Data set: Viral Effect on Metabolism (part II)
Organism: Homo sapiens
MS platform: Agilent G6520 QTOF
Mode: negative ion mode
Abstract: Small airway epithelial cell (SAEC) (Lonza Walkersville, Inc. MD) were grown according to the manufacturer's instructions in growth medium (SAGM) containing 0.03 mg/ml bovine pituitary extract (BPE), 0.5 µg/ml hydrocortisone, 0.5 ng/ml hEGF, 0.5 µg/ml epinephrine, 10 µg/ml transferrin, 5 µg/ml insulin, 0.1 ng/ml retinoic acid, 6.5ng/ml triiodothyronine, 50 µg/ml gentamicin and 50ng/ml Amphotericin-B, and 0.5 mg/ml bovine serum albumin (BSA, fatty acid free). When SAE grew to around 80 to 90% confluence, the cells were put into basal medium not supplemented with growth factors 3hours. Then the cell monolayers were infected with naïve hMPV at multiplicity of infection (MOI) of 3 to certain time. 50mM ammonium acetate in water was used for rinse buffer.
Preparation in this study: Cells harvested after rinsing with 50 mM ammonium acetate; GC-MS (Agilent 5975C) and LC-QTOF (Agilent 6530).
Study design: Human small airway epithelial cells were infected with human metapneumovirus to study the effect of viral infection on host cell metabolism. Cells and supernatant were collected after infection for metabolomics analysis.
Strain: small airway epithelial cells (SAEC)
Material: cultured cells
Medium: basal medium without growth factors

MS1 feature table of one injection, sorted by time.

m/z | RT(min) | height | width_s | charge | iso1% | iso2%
188.940 | 1.83 | 3.5e3 | 11 | - | - | -
257.047 | 1.83 | 2.5e3 | 12 | - | - | -
176.983 | 1.83 | 2.5e3 | 17 | - | - | -
261.128 | 1.83 | 2.2e3 | 18 | - | - | -
347.212 | 1.83 | 2.0e3 | 22 | - | - | -
450.304 | 1.83 | 1.9e3 | 8 | - | - | -
543.307 | 1.83 | 1.8e3 | 6 | - | - | -
271.022 | 1.83 | 1.7e3 | 12 | - | - | -
423.281 | 1.83 | 1.5e3 | 11 | - | - | -
235.111 | 1.83 | 1.1e3 | 14 | - | - | -
116.963 | 1.84 | 3.5e3 | 19 | - | - | -
138.942 | 1.84 | 2.8e3 | 13 | - | - | -
204.914 | 1.84 | 2.5e3 | 11 | - | - | -
287.221 | 1.84 | 1.6e3 | 10 | - | - | -
436.281 | 1.84 | 1.5e3 | 14 | - | - | -
98.952 | 1.84 | 1.2e3 | 27 | - | - | -
134.974 | 1.84 | 1.2e3 | 20 | - | - | -
768.520 | 1.84 | 1.2e3 | 10 | - | - | -
734.529 | 1.86 | 2.9e3 | 26 | - | - | -
795.551 | 1.86 | 1.8e3 | 16 | - | - | -
570.470 | 1.86 | 1.5e3 | 4 | - | - | -
423.273 | 1.86 | 1.3e3 | 11 | - | - | -
576.493 | 1.86 | 1.3e3 | 21 | - | - | -
431.267 | 1.86 | 1.2e3 | 8 | - | - | -
511.318 | 1.88 | 2.5e3 | 9 | - | - | -
752.540 | 1.88 | 1.8e3 | 26 | - | - | -
510.487 | 1.88 | 1.6e3 | 18 | - | - | -
534.488 | 1.89 | 3.5e3 | 19 | - | - | -
849.606 | 1.89 | 1.1e3 | 19 | - | - | -
463.298 | 1.91 | 3.5e3 | 10 | 1 | 40 | -
599.378 | 1.91 | 3.2e3 | 20 | - | - | -
780.570 | 1.91 | 2.9e3 | 27 | - | - | -
517.292 | 1.91 | 2.2e3 | 10 | - | - | -
309.255 | 1.91 | 2.2e3 | 8 | - | - | -
477.332 | 1.91 | 2.0e3 | 5 | - | - | -
603.352 | 1.91 | 1.6e3 | 11 | 1 | 54 | -
645.442 | 1.91 | 1.4e3 | 11 | - | - | -
781.556 | 1.91 | 1.3e3 | 17 | - | - | -
91.022 | 1.93 | 2.9e3 | 14 | - | - | -
460.310 | 1.93 | 2.3e3 | 13 | - | - | -
738.505 | 1.93 | 2.2e3 | 18 | - | - | -
843.592 | 1.93 | 1.9e3 | 17 | - | - | -
537.339 | 1.93 | 1.9e3 | 10 | - | - | -
644.595 | 1.93 | 1.7e3 | 20 | 1 | 53 | -
782.554 | 1.93 | 1.5e3 | 16 | - | - | -
870.617 | 1.93 | 1.4e3 | 13 | - | - | -
429.259 | 1.93 | 1.1e3 | 9 | - | - | -
297.047 | 1.94 | 3.5e3 | 14 | 1 | 32 | 33
695.311 | 1.94 | 2.4e3 | 13 | 1 | 43 | 54
583.352 | 1.94 | 2.4e3 | 18 | - | - | -
450.314 | 1.94 | 2.0e3 | 12 | - | - | -
624.409 | 1.94 | 1.8e3 | 13 | - | - | -
364.237 | 1.94 | 1.6e3 | 16 | - | - | -
651.517 | 1.94 | 1.4e3 | 18 | - | - | -
808.592 | 1.94 | 1.4e3 | 8 | - | - | -
780.028 | 1.94 | 1.2e3 | 196 | - | - | -
369.271 | 1.94 | 1.2e3 | 7 | - | - | -
404.237 | 1.94 | 1.2e3 | 13 | - | - | -
166.046 | 1.96 | 3.9e3 | 10 | - | - | -
449.341 | 1.96 | 3.7e3 | 11 | - | - | -
476.333 | 1.96 | 3.4e3 | 10 | - | - | -
445.286 | 1.96 | 2.4e3 | 7 | - | - | -
401.323 | 1.96 | 1.8e3 | 21 | - | - | -
643.426 | 1.96 | 1.6e3 | 12 | - | - | -
415.291 | 1.96 | 1.6e3 | 6 | - | - | -
639.365 | 1.96 | 1.5e3 | 11 | - | - | -
808.578 | 1.96 | 1.4e3 | 16 | - | - | -
375.308 | 1.96 | 1.3e3 | 17 | - | - | -
653.532 | 1.96 | 1.2e3 | 19 | - | - | -
646.611 | 1.98 | 3.5e3 | 23 | 1 | 56 | -
737.524 | 1.98 | 1.9e3 | 17 | - | - | -
625.501 | 1.98 | 1.8e3 | 15 | - | - | -
733.542 | 1.98 | 1.4e3 | 13 | - | - | -
313.272 | 1.98 | 1.4e3 | 9 | - | - | -
768.529 | 1.98 | 1.3e3 | 12 | - | - | -
840.570 | 1.98 | 1.3e3 | 17 | - | - | -
679.552 | 1.98 | 1.2e3 | 13 | - | - | -
570.486 | 1.98 | 1.2e3 | 14 | - | - | -
842.588 | 1.99 | 3.6e3 | 19 | - | - | -
814.558 | 1.99 | 2.9e3 | 22 | - | - | -
759.566 | 1.99 | 2.6e3 | 24 | - | - | -
706.632 | 1.99 | 2.2e3 | 21 | - | - | -
750.555 | 1.99 | 2.1e3 | 11 | - | - | -
774.551 | 1.99 | 2.1e3 | 13 | 1 | 57 | -
758.564 | 1.99 | 2.1e3 | 17 | - | - | -
337.329 | 1.99 | 1.9e3 | 18 | - | - | -
700.519 | 1.99 | 1.7e3 | 9 | - | - | -
672.469 | 1.99 | 1.5e3 | 15 | - | - | -
760.544 | 1.99 | 1.4e3 | 11 | - | - | -
399.312 | 1.99 | 1.3e3 | 19 | - | - | -
584.346 | 1.99 | 1.3e3 | 9 | - | - | -
649.630 | 1.99 | 1.2e3 | 32 | - | - | -
389.323 | 2.01 | 3.1e3 | 18 | - | - | -
616.468 | 2.01 | 2.5e3 | 23 | - | - | -
343.320 | 2.01 | 2.0e3 | 20 | - | - | -
594.508 | 2.01 | 1.7e3 | 20 | - | - | -
535.493 | 2.01 | 1.6e3 | 19 | - | - | -
708.646 | 2.01 | 1.6e3 | 19 | 1 | 61 | -
756.546 | 2.01 | 1.6e3 | 20 | 1 | 55 | -
645.451 | 2.01 | 1.3e3 | 7 | - | - | -
744.559 | 2.01 | 1.2e3 | 20 | - | - | -
751.548 | 2.01 | 1.2e3 | 24 | - | - | -
599.534 | 2.03 | 2.3e3 | 15 | - | - | -
242.177 | 2.03 | 1.8e3 | 18 | - | - | -
742.536 | 2.03 | 1.4e3 | 9 | - | - | -
704.611 | 2.03 | 1.3e3 | 20 | - | - | -
698.549 | 2.04 | 2.9e3 | 19 | - | - | -
373.292 | 2.04 | 2.8e3 | 21 | - | - | -
341.305 | 2.04 | 2.7e3 | 20 | 1 | 32 | -
834.588 | 2.04 | 2.3e3 | 13 | - | - | -
235.176 | 2.04 | 1.6e3 | 5 | - | - | -
419.255 | 2.04 | 1.3e3 | 5 | - | - | -
648.626 | 2.06 | 2.6e3 | 29 | - | - | -
699.514 | 2.06 | 2.3e3 | 13 | - | - | -
247.057 | 2.06 | 2.0e3 | 13 | - | - | -
682.589 | 2.06 | 1.8e3 | 31 | - | - | -
575.492 | 2.06 | 1.7e3 | 19 | - | - | -
265.252 | 2.06 | 1.3e3 | 15 | - | - | -
707.632 | 2.06 | 1.3e3 | 18 | - | - | -
239.237 | 2.08 | 3.7e3 | 20 | - | - | -
166.049 | 2.08 | 3.3e3 | 10 | - | - | -
299.116 | 2.08 | 1.8e3 | 20 | - | - | -
673.475 | 2.08 | 1.4e3 | 30 | - | - | -
361.187 | 2.08 | 1.2e3 | 11 | - | - | -
267.093 | 2.09 | 1.2e3 | 19 | - | - | -
283.034 | 2.09 | 1.1e3 | 6 | - | - | -
149.042 | 2.11 | 1.3e3 | 5 | - | - | -
329.163 | 2.13 | 2.4e3 | 12 | 1 | 29 | -
221.083 | 2.13 | 1.1e3 | 7 | - | - | -
133.065 | 2.14 | 2.7e3 | 18 | - | - | -
153.016 | 2.14 | 1.5e3 | 16 | - | - | -
211.067 | 2.14 | 1.3e3 | 13 | - | - | -
123.012 | 2.16 | 3.2e3 | 25 | - | - | -
148.041 | 2.16 | 3.1e3 | 16 | - | - | -
247.169 | 2.16 | 3.1e3 | 16 | - | - | -
233.189 | 2.16 | 2.6e3 | 17 | - | - | -
225.081 | 2.16 | 1.6e3 | 7 | - | - | -
180.062 | 2.16 | 1.3e3 | 32 | - | - | -
352.856 | 2.18 | 1.5e3 | 58 | - | - | -
71.014 | 2.19 | 2.6e3 | 25 | - | - | -
135.046 | 2.19 | 1.4e3 | 14 | - | - | -
149.047 | 2.19 | 1.3e3 | 9 | - | - | -
212.075 | 2.21 | 2.1e3 | 9 | - | - | -
209.073 | 2.21 | 2.1e3 | 12 | - | - | -
386.816 | 2.21 | 1.5e3 | 25 | - | - | -
354.853 | 2.21 | 1.3e3 | 43 | - | - | -
388.815 | 2.23 | 1.9e3 | 25 | - | - | -
144.044 | 2.23 | 1.7e3 | 11 | - | - | -
271.086 | 2.23 | 1.4e3 | 11 | - | - | -
390.812 | 2.23 | 1.3e3 | 24 | - | - | -
85.030 | 2.24 | 3.6e3 | 24 | - | - | -
186.973 | 2.28 | 3.7e3 | 11 | - | - | -
803.567 | 2.28 | 3.6e3 | 15 | - | - | -
207.013 | 2.28 | 2.6e3 | 10 | - | - | -
773.578 | 2.28 | 2.4e3 | 10 | - | - | -
673.481 | 2.28 | 2.0e3 | 5 | - | - | -
202.054 | 2.28 | 1.9e3 | 13 | - | - | -
684.600 | 2.28 | 1.9e3 | 13 | - | - | -
754.537 | 2.28 | 1.8e3 | 9 | - | - | -
797.547 | 2.28 | 1.6e3 | 13 | - | - | -
291.103 | 2.28 | 1.3e3 | 18 | - | - | -
306.996 | 2.28 | 1.2e3 | 11 | - | - | -
399.114 | 2.29 | 2.6e3 | 20 | 1 | 34 | -
253.021 | 2.29 | 2.5e3 | 11 | - | - | -
774.543 | 2.29 | 2.4e3 | 11 | - | - | -
249.038 | 2.29 | 2.4e3 | 6 | - | - | -
337.235 | 2.29 | 2.2e3 | 52 | - | - | -
800.545 | 2.29 | 1.8e3 | 15 | - | - | -
155.946 | 2.29 | 1.7e3 | 8 | - | - | -
220.064 | 2.29 | 1.6e3 | 8 | - | - | -
857.609 | 2.29 | 1.4e3 | 14 | - | - | -
128.035 | 2.29 | 1.4e3 | 10 | - | - | -
934.622 | 2.29 | 1.3e3 | 10 | 1 | 56 | 50
706.994 | 2.29 | 1.2e3 | 242 | - | - | -
138.021 | 2.29 | 1.2e3 | 20 | - | - | -
808.593 | 2.29 | 1.1e3 | 10 | - | - | -
247.046 | 2.31 | 3.3e3 | 9 | - | - | -
984.995 | 2.31 | 2.8e3 | 14 | - | - | -
829.578 | 2.31 | 2.3e3 | 10 | - | - | -
168.964 | 2.31 | 1.8e3 | 8 | - | - | -
341.108 | 2.31 | 1.8e3 | 9 | - | - | -
645.446 | 2.31 | 1.7e3 | 9 | - | - | -
174.958 | 2.31 | 1.4e3 | 14 | - | - | -
605.997 | 2.31 | 1.3e3 | 243 | - | - | -
906.591 | 2.31 | 1.2e3 | 11 | 1 | 63 | -
695.462 | 2.31 | 1.2e3 | 12 | - | - | -
173.958 | 2.33 | 2.3e3 | 11 | - | - | -
261.058 | 2.33 | 1.8e3 | 8 | - | - | -
181.070 | 2.33 | 1.6e3 | 33 | - | - | -
367.357 | 2.33 | 1.3e3 | 15 | - | - | -
156.946 | 2.33 | 1.3e3 | 9 | - | - | -
1008.030 | 2.33 | 1.1e3 | 14 | - | - | -
136.937 | 2.34 | 3.9e3 | 9 | - | - | -
269.246 | 2.34 | 2.6e3 | 21 | - | - | -
165.027 | 2.34 | 2.3e3 | 10 | - | - | -
297.151 | 2.34 | 2.1e3 | 12 | - | - | -
183.007 | 2.34 | 1.8e3 | 14 | - | - | -
129.092 | 2.34 | 1.6e3 | 29 | - | - | -
148.993 | 2.34 | 1.6e3 | 5 | - | - | -
866.005 | 2.34 | 1.3e3 | 20 | - | - | -
691.976 | 2.34 | 1.2e3 | 14 | - | - | -
715.972 | 2.36 | 2.8e3 | 11 | - | - | -
388.153 | 2.36 | 2.5e3 | 6 | - | - | -
137.027 | 2.36 | 2.5e3 | 12 | - | - | -
867.002 | 2.36 | 2.5e3 | 15 | 1 | 31 | -
727.992 | 2.36 | 1.6e3 | 14 | - | - | -
257.239 | 2.36 | 1.4e3 | 22 | - | - | -
285.267 | 2.36 | 1.1e3 | 12 | - | - | -
882.996 | 2.38 | 3.0e3 | 13 | - | - | -
730.541 | 2.38 | 2.7e3 | 11 | - | - | -
856.605 | 2.38 | 2.5e3 | 13 | - | - | -
826.540 | 2.38 | 2.3e3 | 12 | 1 | 49 | -
115.076 | 2.38 | 2.2e3 | 33 | - | - | -
854.571 | 2.38 | 2.2e3 | 12 | - | - | -
112.986 | 2.38 | 1.5e3 | 27 | - | - | -
783.005 | 2.38 | 1.3e3 | 12 | - | - | -
279.231 | 2.38 | 1.2e3 | 47 | - | - | -
704.516 | 2.38 | 1.2e3 | 12 | - | - | -
860.604 | 2.38 | 1.2e3 | 15 | - | - | -
267.233 | 2.38 | 1.2e3 | 13 | - | - | -
756.553 | 2.39 | 3.8e3 | 10 | 1 | 50 | -
645.450 | 2.39 | 3.2e3 | 11 | - | - | -
754.547 | 2.39 | 3.0e3 | 7 | - | - | -
834.597 | 2.39 | 2.8e3 | 11 | - | - | -
657.485 | 2.39 | 2.3e3 | 6 | 1 | 49 | -
618.481 | 2.39 | 2.3e3 | 14 | - | - | -
731.542 | 2.39 | 2.1e3 | 7 | - | - | -
669.448 | 2.39 | 1.9e3 | 13 | - | - | -
732.515 | 2.39 | 1.8e3 | 4 | - | - | -
211.133 | 2.39 | 1.8e3 | 7 | - | - | -
685.514 | 2.39 | 1.8e3 | 7 | - | - | -
659.501 | 2.39 | 1.5e3 | 11 | - | - | -
674.488 | 2.39 | 1.5e3 | 7 | 1 | 59 | -
785.581 | 2.39 | 1.4e3 | 5 | - | - | -
642.485 | 2.39 | 1.3e3 | 14 | - | - | -
631.471 | 2.39 | 1.3e3 | 10 | - | - | -
736.525 | 2.41 | 3.8e3 | 6 | - | - | -
737.534 | 2.41 | 3.7e3 | 13 | - | - | -
814.561 | 2.41 | 3.6e3 | 6 | 1 | 49 | -
734.535 | 2.41 | 3.4e3 | 6 | - | - | -
735.533 | 2.41 | 3.0e3 | 6 | - | - | -
687.540 | 2.41 | 2.5e3 | 5 | - | - | -
409.310 | 2.41 | 2.3e3 | 4 | - | - | -
688.510 | 2.41 | 1.9e3 | 5 | - | - | -
774.548 | 2.43 | 3.5e3 | 17 | 1 | 53 | -
554.342 | 2.43 | 3.4e3 | 5 | - | - | -
556.326 | 2.43 | 2.0e3 | 5 | - | - | -
582.364 | 2.43 | 1.9e3 | 4 | - | - | -
278.175 | 2.43 | 1.2e3 | 6 | - | - | -
433.293 | 2.44 | 2.5e3 | 14 | 1 | 38 | -
581.367 | 2.44 | 2.0e3 | 15 | - | - | -
844.947 | 2.46 | 3.2e3 | 7 | - | - | -
894.947 | 2.46 | 2.4e3 | 6 | - | - | -
407.277 | 2.46 | 1.6e3 | 26 | 1 | 42 | -
447.268 | 2.46 | 1.2e3 | 12 | - | - | -
296.082 | 2.48 | 2.2e3 | 8 | - | - | -
746.521 | 2.49 | 3.7e3 | 7 | 1 | 47 | -
356.102 | 2.49 | 2.9e3 | 9 | - | - | -
721.497 | 2.51 | 1.7e3 | 13 | - | - | -
116.962 | 2.51 | 1.2e3 | 10 | - | - | -
153.017 | 2.54 | 1.6e3 | 66 | - | - | -
212.073 | 2.56 | 1.2e3 | 41 | - | - | -
670.480 | 2.58 | 3.8e3 | 11 | 1 | 44 | -
185.154 | 2.58 | 1.4e3 | 37 | - | - | -
447.270 | 2.58 | 1.1e3 | 22 | - | - | -
116.964 | 2.59 | 1.1e3 | 54 | - | - | -
660.459 | 2.61 | 3.8e3 | 9 | 1 | 47 | -
644.464 | 2.61 | 3.7e3 | 9 | 1 | 45 | -
646.476 | 2.61 | 1.8e3 | 10 | - | - | -
194.939 | 2.61 | 1.2e3 | 25 | - | - | -
477.324 | 2.63 | 1.8e3 | 6 | - | - | -
662.471 | 2.63 | 1.5e3 | 10 | - | - | -
732.522 | 2.63 | 1.4e3 | 12 | 1 | 48 | -
844.946 | 2.64 | 3.1e3 | 12 | - | - | -
732.514 | 2.64 | 1.4e3 | 12 | 1 | 52 | -
269.248 | 2.66 | 1.4e3 | 9 | - | - | -
409.276 | 2.66 | 1.3e3 | 14 | - | - | -
449.291 | 2.66 | 1.3e3 | 9 | - | - | -
755.568 | 2.68 | 1.3e3 | 12 | - | - | -
780.582 | 2.68 | 1.3e3 | 11 | 1 | 65 | -
744.951 | 2.69 | 3.6e3 | 10 | 1 | 25 | -
353.049 | 2.69 | 3.2e3 | 6 | 1 | 25 | -
444.971 | 2.69 | 2.6e3 | 49 | - | - | -
435.279 | 2.69 | 1.1e3 | 7 | - | - | -
694.954 | 2.73 | 3.1e3 | 15 | - | - | -
380.975 | 2.73 | 2.9e3 | 35 | - | - | -
558.318 | 2.73 | 1.8e3 | 7 | - | - | -
261.056 | 2.74 | 1.2e3 | 12 | - | - | -
564.400 | 2.76 | 3.3e3 | 8 | - | - | -
530.289 | 2.76 | 3.2e3 | 7 | 1 | 39 | -
165.021 | 2.76 | 1.6e3 | 53 | - | - | -
546.391 | 2.76 | 1.2e3 | 8 | - | - | -
644.957 | 2.78 | 3.2e3 | 20 | - | - | -
562.383 | 2.78 | 1.9e3 | 10 | 1 | 38 | -
580.962 | 2.78 | 1.4e3 | 15 | - | - | -
125.017 | 2.78 | 1.3e3 | 11 | - | - | -
528.272 | 2.79 | 2.0e3 | 7 | 1 | 50 | -
344.980 | 2.81 | 2.0e3 | 32 | - | - | -
530.963 | 2.81 | 1.9e3 | 21 | - | - | -
817.506 | 2.81 | 1.9e3 | 8 | - | - | -
504.273 | 2.81 | 1.7e3 | 5 | - | - | -
594.961 | 2.83 | 3.6e3 | 22 | - | - | -
490.286 | 2.83 | 1.8e3 | 7 | - | - | -
791.490 | 2.84 | 1.9e3 | 5 | - | - | -
269.246 | 2.84 | 1.6e3 | 37 | - | - | -
785.522 | 2.84 | 1.4e3 | 7 | 1 | 53 | -
787.534 | 2.84 | 1.3e3 | 9 | - | - | -
761.564 | 2.84 | 1.2e3 | 27 | - | - | -
279.234 | 2.84 | 1.2e3 | 19 | - | - | -
544.964 | 2.86 | 2.7e3 | 31 | - | - | -
742.519 | 2.88 | 3.7e3 | 4 | - | - | -
759.517 | 2.88 | 2.6e3 | 10 | 1 | 44 | -
480.969 | 2.88 | 2.1e3 | 37 | - | - | -
778.562 | 2.88 | 1.7e3 | 18 | - | - | -
596.331 | 2.88 | 1.5e3 | 10 | 1 | 47 | -
257.047 | 2.88 | 1.5e3 | 29 | - | - | -
751.536 | 2.88 | 1.1e3 | 16 | - | - | -
365.255 | 2.89 | 1.6e3 | 9 | - | - | -
430.974 | 2.93 | 2.5e3 | 45 | - | - | -
716.508 | 2.93 | 2.3e3 | 5 | - | - | -
483.295 | 2.93 | 1.3e3 | 12 | - | - | -
351.221 | 2.94 | 3.5e3 | 10 | 1 | 33 | -
494.968 | 2.94 | 2.7e3 | 29 | - | - | -
395.247 | 2.94 | 2.7e3 | 9 | - | - | -
335.223 | 2.94 | 2.5e3 | 9 | - | - | -
715.473 | 2.94 | 2.4e3 | 9 | - | - | -
439.272 | 2.94 | 2.0e3 | 7 | - | - | -
483.301 | 2.94 | 1.3e3 | 7 | - | - | -
527.308 | 2.94 | 1.1e3 | 11 | - | - | -
693.468 | 2.96 | 3.3e3 | 11 | 1 | 54 | -
526.289 | 2.96 | 2.0e3 | 10 | - | - | -
528.306 | 2.96 | 1.9e3 | 9 | - | - | -
506.319 | 2.96 | 1.9e3 | 6 | - | - | -
381.231 | 2.98 | 3.4e3 | 8 | - | - | -
742.535 | 2.98 | 3.2e3 | 25 | - | - | -
194.056 | 2.98 | 1.6e3 | 30 | - | - | -
469.281 | 2.98 | 1.6e3 | 13 | - | - | -
221.019 | 2.98 | 1.3e3 | 32 | - | - | -
394.974 | 2.99 | 2.7e3 | 41 | - | - | -
425.256 | 2.99 | 2.5e3 | 8 | - | - | -
524.273 | 2.99 | 1.2e3 | 10 | - | - | -
176.983 | 2.99 | 1.2e3 | 49 | - | - | -
468.302 | 3.01 | 1.2e3 | 8 | - | - | -
347.010 | 3.01 | 1.1e3 | 96 | - | - | -
438.295 | 3.03 | 3.6e3 | 14 | - | - | -
130.063 | 3.03 | 2.7e3 | 28 | - | - | -
310.125 | 3.03 | 2.2e3 | 29 | - | - | -
368.978 | 3.03 | 2.0e3 | 10 | - | - | -
287.100 | 3.03 | 1.8e3 | 62 | - | - | -
482.310 | 3.03 | 1.2e3 | 13 | - | - | -
183.008 | 3.03 | 1.1e3 | 9 | - | - | -
330.979 | 3.04 | 3.3e3 | 56 | - | - | -
377.234 | 3.04 | 2.7e3 | 6 | - | - | -
411.240 | 3.04 | 1.6e3 | 9 | - | - | -
458.263 | 3.04 | 1.5e3 | 10 | - | - | -
581.514 | 3.04 | 1.3e3 | 10 | - | - | -
345.087 | 3.04 | 1.1e3 | 16 | - | - | -
353.200 | 3.06 | 3.9e3 | 9 | 1 | 19 | -
211.065 | 3.06 | 3.1e3 | 56 | - | - | -
323.192 | 3.06 | 2.9e3 | 6 | - | - | -
279.230 | 3.06 | 1.2e3 | 10 | - | - | -
401.114 | 3.06 | 1.1e3 | 7 | - | - | -
397.225 | 3.08 | 2.9e3 | 8 | - | - | -
361.006 | 3.08 | 1.9e3 | 40 | - | - | -
261.058 | 3.08 | 1.5e3 | 68 | - | - | -
441.252 | 3.08 | 1.3e3 | 13 | - | - | -
363.221 | 3.08 | 1.3e3 | 8 | - | - | -
351.096 | 3.08 | 1.3e3 | 31 | - | - | -
474.263 | 3.09 | 2.9e3 | 11 | - | - | -
498.260 | 3.09 | 1.2e3 | 13 | - | - | -
344.980 | 3.11 | 1.8e3 | 22 | - | - | -
339.032 | 3.11 | 1.2e3 | 38 | - | - | -
359.114 | 3.11 | 1.2e3 | 8 | - | - | -
395.387 | 3.13 | 1.8e3 | 11 | - | - | -
257.049 | 3.13 | 1.5e3 | 15 | - | - | -
174.059 | 3.13 | 1.4e3 | 48 | - | - | -
421.404 | 3.13 | 1.3e3 | 10 | - | - | -
448.260 | 3.13 | 1.3e3 | 42 | - | - | -
350.204 | 3.13 | 1.1e3 | 11 | - | - | -
221.017 | 3.16 | 1.4e3 | 25 | - | - | -
472.246 | 3.16 | 1.2e3 | 16 | - | - | -
194.058 | 3.18 | 1.6e3 | 10 | - | - | -
818.581 | 3.18 | 1.6e3 | 32 | - | - | -
743.529 | 3.18 | 1.5e3 | 14 | - | - | -
414.249 | 3.18 | 1.1e3 | 39 | - | - | -
427.123 | 3.19 | 1.2e3 | 18 | - | - | -
393.373 | 3.21 | 3.4e3 | 10 | 1 | 35 | -
201.037 | 3.21 | 1.7e3 | 29 | - | - | -
181.063 | 3.21 | 1.4e3 | 9 | - | - | -
237.091 | 3.21 | 1.4e3 | 39 | - | - | -
307.081 | 3.21 | 1.3e3 | 18 | - | - | -
294.984 | 3.21 | 1.3e3 | 28 | - | - | -
341.106 | 3.21 | 1.2e3 | 26 | - | - | -
400.200 | 3.23 | 1.7e3 | 9 | - | - | -
271.084 | 3.24 | 3.9e3 | 54 | - | - | -
257.046 | 3.24 | 1.9e3 | 37 | - | - | -
135.971 | 3.24 | 1.3e3 | 55 | - | - | -
303.203 | 3.24 | 1.1e3 | 9 | - | - | -
370.115 | 3.24 | 1.1e3 | 26 | - | - | -
180.991 | 3.26 | 3.6e3 | 50 | - | - | -
